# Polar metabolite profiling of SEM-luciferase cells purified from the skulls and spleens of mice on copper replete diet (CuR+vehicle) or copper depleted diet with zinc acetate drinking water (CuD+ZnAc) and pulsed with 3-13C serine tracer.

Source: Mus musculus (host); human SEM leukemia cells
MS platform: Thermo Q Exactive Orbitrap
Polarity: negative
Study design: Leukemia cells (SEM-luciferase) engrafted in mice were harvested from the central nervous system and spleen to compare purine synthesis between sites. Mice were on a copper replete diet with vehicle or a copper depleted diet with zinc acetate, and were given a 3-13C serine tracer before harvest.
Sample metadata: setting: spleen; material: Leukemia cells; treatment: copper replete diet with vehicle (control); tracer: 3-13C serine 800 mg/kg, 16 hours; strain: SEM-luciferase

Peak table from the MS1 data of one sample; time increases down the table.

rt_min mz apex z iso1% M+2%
11.13 139.040 1.3e5 - - -
11.13 254.016 1.3e5 - - -
11.13 254.980 1.1e5 - - -
11.15 80.965 1.6e6 - - -
11.15 205.036 2.8e5 - - -
11.15 154.994 1.8e5 - - -
11.15 199.025 1.6e5 - - -
11.15 130.015 1.4e5 - - -
11.17 279.036 8.6e5 - - -
11.17 426.071 4.2e5 - - -
11.17 351.058 2.4e5 - - -
11.17 170.994 1.7e5 - - -
11.17 129.092 1.7e5 - - -
11.17 124.017 1.5e5 - - -
11.17 197.969 1.4e5 - - -
11.17 362.994 1.4e5 - - -
11.17 182.994 1.2e5 - - -
11.17 150.020 1.1e5 - - -
11.17 169.008 9.8e4 - - -
11.17 351.039 9.3e4 - - -
11.19 409.100 1.3e6 - - -
11.19 305.052 9.1e5 1 14 -
11.19 257.031 3.0e5 - - -
11.19 197.912 2.8e5 - - -
11.19 198.064 2.3e5 - - -
11.19 347.027 1.6e5 - - -
11.19 297.244 1.4e5 - - -
11.19 200.003 1.3e5 - - -
11.19 317.052 1.3e5 - - -
11.19 231.013 1.1e5 - - -
11.19 289.019 1.1e5 - - -
11.19 215.978 8.7e4 - - -
11.21 197.978 1.1e6 - - -
11.21 390.983 9.0e5 1 18 -
11.21 198.000 3.3e5 - - -
11.21 184.062 1.4e5 - - -
11.23 115.004 1.9e6 - - -
11.23 312.009 8.5e5 - - -
11.23 273.062 1.5e5 - - -
11.23 439.036 1.4e5 - - -
11.23 154.981 1.2e5 - - -
11.23 269.015 1.1e5 - - -
11.23 505.085 1.1e5 - - -
11.23 146.025 1.0e5 - - -
11.23 380.988 1.0e5 - - -
11.25 425.039 4.5e5 - - -
11.25 193.036 4.3e5 - - -
11.25 371.539 3.2e5 - - -
11.25 389.986 2.6e5 - - -
11.25 124.041 1.9e5 - - -
11.25 207.052 1.6e5 - - -
11.25 391.090 1.5e5 - - -
11.25 139.052 1.3e5 - - -
11.25 182.029 1.0e5 - - -
11.27 427.055 6.8e5 - - -
11.27 349.043 4.0e5 - - -
11.27 410.104 2.4e5 - - -
11.27 426.058 1.5e5 - - -
11.27 327.191 1.1e5 - - -
11.29 105.020 1.6e6 - - -
11.29 393.050 6.2e5 - - -
11.29 391.053 5.5e5 1 39 -
11.29 100.988 5.1e5 - - -
11.29 270.992 3.4e5 - - -
11.29 441.051 3.3e5 - - -
11.29 140.981 2.9e5 - - -
11.29 283.068 2.3e5 - - -
11.29 247.008 1.4e5 - - -
11.29 246.034 1.2e5 - - -
11.29 150.002 1.1e5 - - -
11.31 381.050 3.4e5 - - -
11.31 744.088 2.8e5 1 53 -
11.31 108.022 1.1e5 - - -
11.33 306.016 1.5e6 - - -
11.33 304.997 4.7e5 - - -
11.33 365.018 4.0e5 - - -
11.33 150.963 2.1e5 - - -
11.33 126.944 1.6e5 - - -
11.33 301.021 1.3e5 - - -
11.33 329.053 1.1e5 - - -
11.33 282.019 1.0e5 - - -
11.34 210.973 3.1e6 - - -
11.34 298.918 1.5e6 1 8 -
11.34 289.002 1.1e6 - - -
11.34 321.010 6.2e5 - - -
11.34 263.022 3.7e5 - - -
11.34 167.045 2.9e5 - - -
11.34 290.948 2.9e5 - - -
11.34 233.012 2.8e5 - - -
11.34 328.981 2.6e5 - - -
11.34 510.958 2.2e5 - - -
11.34 131.999 1.9e5 - - -
11.34 340.983 1.6e5 - - -
11.34 178.984 1.5e5 - - -
11.34 304.000 1.4e5 - - -
11.34 394.053 1.1e5 - - -
11.34 393.069 1.1e5 - - -
11.34 399.059 1.0e5 - - -
11.34 384.990 9.5e4 - - -
11.36 148.955 3.0e6 - - -
